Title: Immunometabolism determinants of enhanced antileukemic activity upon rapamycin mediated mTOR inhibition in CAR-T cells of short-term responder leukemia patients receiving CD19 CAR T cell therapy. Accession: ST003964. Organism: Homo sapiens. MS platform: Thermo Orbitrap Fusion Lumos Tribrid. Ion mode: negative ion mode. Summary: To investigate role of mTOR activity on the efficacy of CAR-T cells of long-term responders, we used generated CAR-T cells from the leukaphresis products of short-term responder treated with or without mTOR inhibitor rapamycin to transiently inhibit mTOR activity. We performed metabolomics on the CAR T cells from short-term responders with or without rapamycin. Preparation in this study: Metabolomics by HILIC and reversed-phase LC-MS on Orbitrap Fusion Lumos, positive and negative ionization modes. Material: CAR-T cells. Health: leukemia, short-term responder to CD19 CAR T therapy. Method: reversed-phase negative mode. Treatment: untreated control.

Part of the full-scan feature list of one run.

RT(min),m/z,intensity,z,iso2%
10.19,121.0295,1.6e5,1,-
10.20,123.9464,8.9e4,-,-
10.24,257.9135,1.3e5,-,-
10.26,239.9030,3.4e5,-,-
10.29,275.8795,9.0e4,-,-
10.30,217.8655,2.1e5,-,-
10.30,225.0077,1.2e5,-,-
10.30,267.8478,8.3e4,-,-
10.31,135.9020,8.9e4,-,-
10.32,203.0924,1.2e5,-,-
10.32,265.8508,1.1e5,-,-
10.34,365.8851,8.0e4,-,-
10.35,215.8684,3.4e5,-,-
10.35,227.8944,1.2e5,-,-
10.38,125.8732,1.0e5,-,-
10.39,371.9008,1.2e5,-,-
10.41,417.0361,1.1e5,-,-
10.42,352.8536,1.9e5,-,-
10.43,420.8413,1.1e5,-,-
10.44,233.9308,2.3e5,-,-
10.44,165.0751,1.1e5,-,-
10.45,162.9825,1.3e5,-,-
10.47,215.0924,4.2e5,1,-
10.47,186.1136,2.8e5,-,-
10.49,236.9290,1.6e5,-,-
10.51,247.1186,1.6e5,-,-
10.54,131.0714,1.9e5,-,-
10.56,217.1081,2.4e5,1,-
10.59,285.9084,2.0e5,-,-
10.59,307.8561,1.2e5,-,-
10.59,221.8425,1.1e5,-,-
10.60,145.9308,6.2e5,-,-
10.60,101.9411,8.3e4,-,-
10.67,193.0699,4.0e5,1,56
10.69,261.8508,7.7e4,-,-
10.70,189.0769,1.8e5,-,-
10.73,229.8743,1.4e5,-,-
10.73,163.8975,8.7e4,-,-
10.74,269.1161,1.2e5,-,-
10.74,287.1135,7.3e4,-,-
10.74,271.1186,1.6e5,-,-
10.77,219.8454,1.5e5,-,-
10.77,209.9268,1.1e5,-,-
10.77,219.1058,9.5e4,-,-
10.78,225.0077,1.2e5,-,-
10.79,213.9637,5.6e5,1,8
10.81,207.0855,1.9e5,-,-
10.81,285.0977,7.3e4,-,-
10.82,273.0979,1.8e5,-,-
10.84,245.1030,1.7e5,-,-
10.84,211.0975,1.5e5,-,-
10.87,175.0796,9.1e4,-,-
10.88,215.1288,1.2e5,-,-
10.89,375.8778,7.7e4,-,-
10.90,179.0350,1.2e5,-,-
10.92,216.1240,5.2e5,1,-
10.92,172.0979,7.9e4,-,-
10.94,261.1342,6.5e5,1,-
10.94,261.0357,1.4e5,-,-
10.94,270.9912,8.6e4,-,-
10.94,229.1081,4.2e5,1,-
10.94,239.0537,1.8e5,-,-
10.94,315.9888,1.6e5,-,-
10.94,313.1294,1.3e5,-,-
10.94,149.0608,9.7e4,-,-
10.96,333.1556,1.4e5,-,-
10.96,200.1292,1.8e5,-,-
11.00,231.1238,2.7e5,-,-
11.00,157.0871,1.0e5,-,-
11.02,193.0505,8.7e4,-,-
11.02,163.0401,8.6e4,-,-
11.06,199.0976,2.9e5,-,-
11.06,103.0401,9.9e4,-,-
11.06,275.1134,9.7e4,-,-
11.07,343.1398,6.1e5,1,-
11.07,343.1012,1.3e5,-,-
11.08,317.1607,1.6e5,-,-
11.08,255.1237,1.3e5,-,-
11.09,173.0819,4.7e5,1,-
11.09,335.8910,7.9e4,-,-
11.11,391.1974,1.4e5,-,-
11.12,390.2133,8.5e4,-,-
11.12,225.1133,7.9e4,-,-
11.12,317.1970,7.3e4,-,-
11.13,231.1058,7.3e4,-,-
11.17,209.0795,5.6e5,-,-
11.17,297.1344,4.8e5,1,-
11.17,125.0972,2.0e5,-,-
11.17,407.1924,1.3e5,-,-
11.17,332.0202,1.2e5,-,-
11.17,277.0668,1.1e5,-,-
11.17,253.1080,1.0e5,-,-
11.17,478.2656,7.5e4,-,-
11.17,333.1111,7.5e4,-,-
11.18,256.1554,1.3e5,-,-
11.18,287.1500,7.7e4,-,-
11.19,247.9632,1.7e5,-,-
11.19,233.1215,1.5e5,-,-
11.19,285.1342,1.2e5,-,-
11.19,359.1346,8.4e4,-,-
11.20,309.9634,4.3e5,-,-
11.20,299.9346,2.1e5,-,-
11.20,359.9456,1.2e5,-,-
11.20,289.9058,8.8e4,-,-
11.20,317.1243,8.6e4,-,-
11.20,349.9169,8.1e4,-,-
11.20,301.9315,7.9e4,-,-
11.22,258.1710,9.3e4,-,-
11.23,169.0870,1.1e5,-,-
11.25,255.0874,2.0e5,-,-
11.25,269.1029,1.1e5,-,-
11.26,229.1081,3.5e5,-,-
11.26,197.0819,1.4e5,-,-
11.27,207.0122,1.1e5,-,-
11.27,361.1505,9.9e4,-,-
11.28,195.1026,8.8e4,-,-
11.29,327.1449,8.7e4,-,-
11.30,257.1030,1.5e5,-,-
11.31,180.9919,9.5e4,-,-
11.32,259.1186,2.4e5,-,-
11.33,249.0748,1.0e5,-,-
11.33,146.9612,9.8e4,-,-
11.34,158.9786,2.5e5,-,-
11.34,315.1450,1.2e5,-,-
11.34,139.1128,1.1e5,-,-
11.34,183.1026,1.1e5,-,-
11.34,158.9875,9.0e4,-,-
11.34,465.2339,8.9e4,-,-
11.35,138.0197,2.7e5,-,-
11.35,275.1499,1.2e5,-,-
11.35,219.0084,1.1e5,-,-
11.35,347.1711,7.7e4,-,-
11.36,189.0952,2.2e5,-,-
11.36,375.1659,1.3e5,-,-
11.37,223.0284,3.1e5,-,-
11.37,241.0390,8.6e4,-,-
11.39,243.1238,4.1e5,1,21
11.40,151.0764,2.0e5,-,-
11.42,245.1394,2.6e5,-,-
11.43,240.1605,3.8e5,1,-
11.44,195.1026,7.3e4,-,-
11.45,215.1287,1.7e5,-,-
11.46,159.1027,7.3e4,-,-
11.46,289.1293,7.2e4,-,-
11.47,145.0870,1.8e5,-,-
11.47,195.0073,1.0e5,-,-
11.47,188.9979,2.8e5,-,-
11.47,258.1710,1.6e5,-,-
11.47,193.0870,1.5e5,-,-
11.47,205.0292,1.3e5,-,-
11.48,186.9824,1.2e5,-,-
11.48,118.9268,8.4e4,-,-
11.50,137.0244,1.1e5,-,-
11.50,394.8906,8.2e4,-,-
11.51,162.9988,2.5e5,-,-
11.51,379.1973,8.5e4,-,-
11.52,301.2021,2.4e5,1,-
11.52,191.0134,1.7e5,-,-
11.52,269.1393,1.4e5,-,-
11.52,310.9311,7.3e4,-,-
11.52,449.2030,7.2e4,-,-
11.53,329.1607,1.4e5,-,-
11.53,118.9268,9.8e4,-,-
11.55,301.1658,8.6e4,-,-
11.56,213.1132,2.1e5,-,-
11.57,273.1342,2.0e5,-,-
11.57,147.0063,1.3e5,-,-
11.57,212.9792,1.0e5,-,-
11.57,253.0304,8.2e4,-,-
11.58,155.0714,2.1e5,-,-
11.58,211.1339,7.7e4,-,-
11.58,339.1446,7.3e4,-,-
11.59,247.1370,1.7e5,-,-
11.59,345.2282,8.8e4,-,-
11.59,225.1133,7.4e4,-,-
11.60,185.0819,2.0e5,-,-
11.60,231.1602,7.7e4,-,-
11.61,211.0000,6.1e5,-,-
11.61,206.9885,4.8e5,-,-
11.61,241.1081,1.8e5,-,-
11.61,281.1395,7.6e4,-,-
11.62,223.0284,4.2e5,-,-
11.62,171.1027,2.6e5,-,-
11.62,196.9844,2.1e5,-,-
11.62,193.0506,8.7e4,-,-
11.62,291.0828,7.9e4,-,-
11.62,346.0358,7.4e4,-,-
11.62,437.2394,7.4e4,-,-
11.63,223.0953,4.1e5,-,-
11.63,183.1026,9.0e4,-,-
11.63,241.0390,8.0e4,-,-
11.64,139.1129,9.5e4,-,-
11.67,168.9894,3.5e5,-,-
11.67,248.9605,1.7e5,-,-
11.67,118.9266,8.2e4,-,-
11.68,191.1078,2.6e5,-,-
11.68,173.0031,2.2e5,-,-
11.68,273.0971,9.8e4,-,-
11.71,118.9267,9.2e4,-,-
11.71,357.1553,7.2e4,-,-
11.73,159.1027,1.7e5,-,-
11.73,135.0063,1.4e5,-,-
11.73,213.0156,1.3e5,-,-
11.73,339.9838,1.1e5,-,-
11.73,289.1656,9.4e4,-,-
11.73,304.0074,9.1e4,-,-
11.73,146.9659,7.8e4,-,-
11.74,350.0128,2.7e5,-,-
11.74,313.1658,2.1e5,-,-
11.74,345.1554,1.5e5,-,-
11.74,322.0182,8.5e4,-,-
11.74,257.0043,4.4e5,-,-
11.74,193.0093,2.7e5,-,-
11.74,271.0199,2.6e5,-,-
11.74,399.9949,9.2e4,-,-
11.74,371.1709,7.6e4,-,-
11.77,199.0000,1.7e5,-,-
11.77,207.0074,1.1e5,-,-
11.77,255.0872,8.6e4,-,-
11.77,203.1108,2.3e5,-,-
11.77,173.9262,1.9e5,-,-
11.77,187.0188,1.5e5,-,-
11.77,118.9265,1.0e5,-,-
11.77,477.2340,8.6e4,-,-
11.77,192.9919,8.3e4,-,-
11.77,343.1762,7.5e4,-,-
11.80,257.1394,4.8e5,1,-
11.80,236.0962,2.1e5,-,-
11.80,167.0125,9.1e4,-,-
11.80,256.1554,8.3e4,-,-
11.80,239.1289,7.7e4,-,-
11.81,259.1549,3.0e5,-,-
11.81,245.1758,7.7e4,-,-
11.82,254.1761,4.7e5,-,-
11.82,279.1235,2.3e5,-,-
11.82,296.1480,1.6e5,-,-
11.82,223.0973,8.2e4,-,-
11.83,164.9969,3.1e5,-,-
11.83,203.0135,1.3e5,-,-
11.83,299.0263,1.1e5,-,-
11.84,207.8367,7.2e4,-,-
11.85,239.0925,2.2e5,-,-
11.85,295.1187,9.5e4,-,-
11.85,183.0073,8.9e4,-,-
11.86,223.0199,3.3e5,-,-
11.86,403.1975,1.5e5,-,-
11.87,129.9364,1.6e5,-,-
11.87,159.0072,1.3e5,-,-
11.87,163.0015,7.8e4,-,-
11.88,261.1526,2.2e5,-,-
11.88,341.1605,1.9e5,-,-
11.88,272.1866,1.3e5,-,-
11.88,415.2339,8.2e4,-,-
11.90,367.1747,9.5e4,-,-
11.91,283.1184,9.1e4,-,-
11.92,316.9480,1.4e5,-,-
11.92,357.0379,7.5e4,-,-
11.93,283.1549,1.5e5,-,-
11.93,253.1080,7.5e4,-,-
11.94,295.1551,3.5e5,-,-
11.94,200.9980,2.5e5,-,-
11.94,311.1501,2.5e5,-,-
11.94,238.0847,2.0e5,-,-
11.94,363.1427,8.5e4,-,-
11.94,328.9038,8.4e4,-,-
11.94,223.1340,8.3e4,-,-
11.94,119.9075,7.4e4,-,-
11.94,473.0266,7.2e4,-,-
11.96,309.1715,9.1e4,-,-
11.97,590.2372,2.0e5,-,-
11.97,313.0315,1.5e5,-,-
11.97,167.0714,1.2e5,-,-
11.97,375.8778,7.7e4,-,-
11.97,246.9833,7.6e4,-,-
11.98,141.0921,8.3e4,-,-
11.98,459.2237,7.7e4,-,-
11.99,243.0065,3.4e5,-,-
11.99,195.0070,1.1e5,-,-
11.99,195.1027,8.9e4,-,-
11.99,531.0099,8.6e4,-,-
12.00,211.0975,2.8e5,-,-
12.00,260.0043,9.9e4,-,-
12.01,208.9843,4.6e5,-,-
12.01,245.0231,1.2e5,-,-
12.01,151.0012,9.1e4,-,-
12.02,221.0040,2.9e5,-,-
12.02,345.0376,1.5e5,-,-
12.02,521.2599,8.6e4,-,-
12.03,237.0356,1.7e5,-,-
12.03,242.9435,1.6e5,-,-
12.03,272.9802,1.3e5,-,-
12.03,118.9266,1.3e5,-,-
12.03,265.0302,1.2e5,-,-
12.03,219.0448,7.2e4,-,-
12.04,197.1183,1.3e5,-,-
12.04,173.1183,1.3e5,-,-
12.04,287.1499,1.0e5,-,-
12.04,497.0071,9.5e4,-,-
12.04,444.9948,7.2e4,-,-
12.05,231.0064,5.2e5,-,-
12.05,297.1708,4.4e5,-,-
12.05,237.1109,3.9e5,-,-
12.05,167.1077,1.1e5,-,-
12.05,274.0200,9.2e4,-,-
12.05,475.0228,7.9e4,-,-
12.05,104.9958,7.2e4,-,-
12.06,270.1709,1.5e5,-,-
12.06,355.1761,9.3e4,-,-
12.06,371.2073,8.3e4,-,-
12.06,240.1606,8.2e4,-,-
12.06,490.9966,7.6e4,-,-
12.07,243.0258,7.6e4,-,-
12.08,375.2024,9.9e4,-,-
12.08,339.1449,9.7e4,-,-
12.08,471.0295,8.7e4,-,-
12.08,329.2334,8.1e4,-,-
12.09,176.9979,5.7e5,-,-
12.09,289.0304,7.6e4,-,-
12.09,453.0004,7.5e4,-,-
12.10,216.9928,2.2e5,-,-
12.10,217.1264,2.2e5,-,-
12.10,434.9909,8.8e4,-,-
12.10,169.0871,7.5e4,-,-
12.10,357.1554,7.4e4,-,-
12.11,359.1711,8.6e4,-,-
12.11,493.2654,7.6e4,-,-
12.12,159.1027,3.0e5,-,-
12.12,235.0199,1.7e5,-,-
12.12,253.1080,1.4e5,-,-
12.12,118.9267,1.3e5,-,-
12.12,499.0231,7.8e4,-,-
12.13,152.9969,4.4e5,-,-
12.13,255.0261,4.3e5,-,-
12.13,257.1758,2.6e5,-,-
12.13,128.9967,2.1e5,-,-
12.13,417.2134,1.9e5,-,-
12.13,339.1812,1.2e5,-,-
12.13,529.0133,8.6e4,-,-
12.13,455.0359,7.9e4,-,-
12.14,345.2285,1.4e5,-,-
12.14,183.0072,8.4e4,-,-
12.14,199.0188,7.4e4,-,-
12.15,323.1502,1.6e5,-,-
12.15,152.0353,9.4e4,-,-
12.15,477.2340,9.0e4,-,-
12.15,359.0340,8.2e4,-,-
12.16,185.1183,1.7e5,-,-
12.16,503.0164,9.9e4,-,-
12.16,429.2131,8.9e4,-,-
12.16,543.0298,7.9e4,-,-
12.17,224.9793,1.9e5,-,-
12.17,151.0401,9.3e4,-,-
12.17,343.1762,8.7e4,-,-
12.17,447.1875,8.7e4,-,-
12.17,298.1743,7.4e4,-,-
12.17,561.0199,7.1e4,-,-
12.18,271.1550,3.5e5,-,-
12.18,273.1706,2.6e5,-,-
12.18,223.0975,1.8e5,-,-
12.18,421.0328,7.5e4,-,-
12.18,186.9824,7.4e4,-,-
12.19,321.1346,1.5e5,-,-
12.19,553.0334,8.6e4,-,-
12.20,250.9948,6.2e5,-,-
12.20,269.0417,1.7e5,-,-
12.20,285.0365,1.1e5,-,-
12.20,371.2075,1.1e5,-,-
12.20,306.9832,1.0e5,-,-
12.20,503.0360,9.9e4,-,-
12.20,328.9039,8.5e4,-,-
12.20,563.0360,7.8e4,-,-
12.20,132.9909,1.5e5,-,-
12.20,331.1763,1.2e5,-,-
12.20,171.1027,7.9e4,-,-
12.21,289.0107,5.8e5,-,-
12.21,310.1638,3.6e5,-,-
12.21,247.0198,2.1e5,-,-
12.21,329.2334,2.0e5,-,-
12.21,264.1580,1.5e5,-,-
12.22,357.1918,1.6e5,-,-
12.22,389.1816,1.4e5,-,-
12.22,239.1289,1.1e5,-,-
12.22,370.9781,9.4e4,-,-
12.22,364.9873,9.0e4,-,-
12.22,477.0199,8.7e4,-,-
12.22,435.1872,8.4e4,-,-
12.22,328.9866,8.0e4,-,-
12.22,267.1236,7.8e4,-,-
12.22,481.0327,7.4e4,-,-
12.23,210.9825,1.5e5,-,-
12.23,297.1531,8.5e4,-,-
12.23,393.0385,7.9e4,-,-
12.24,225.0158,1.8e5,-,-
12.24,293.1392,1.0e5,-,-
12.24,231.0251,8.9e4,-,-
12.25,205.0093,5.6e5,-,-
12.25,303.0271,3.4e5,-,-
12.25,490.9962,8.5e4,-,-
12.26,309.0368,8.7e4,-,-
12.27,209.0818,4.1e5,-,-
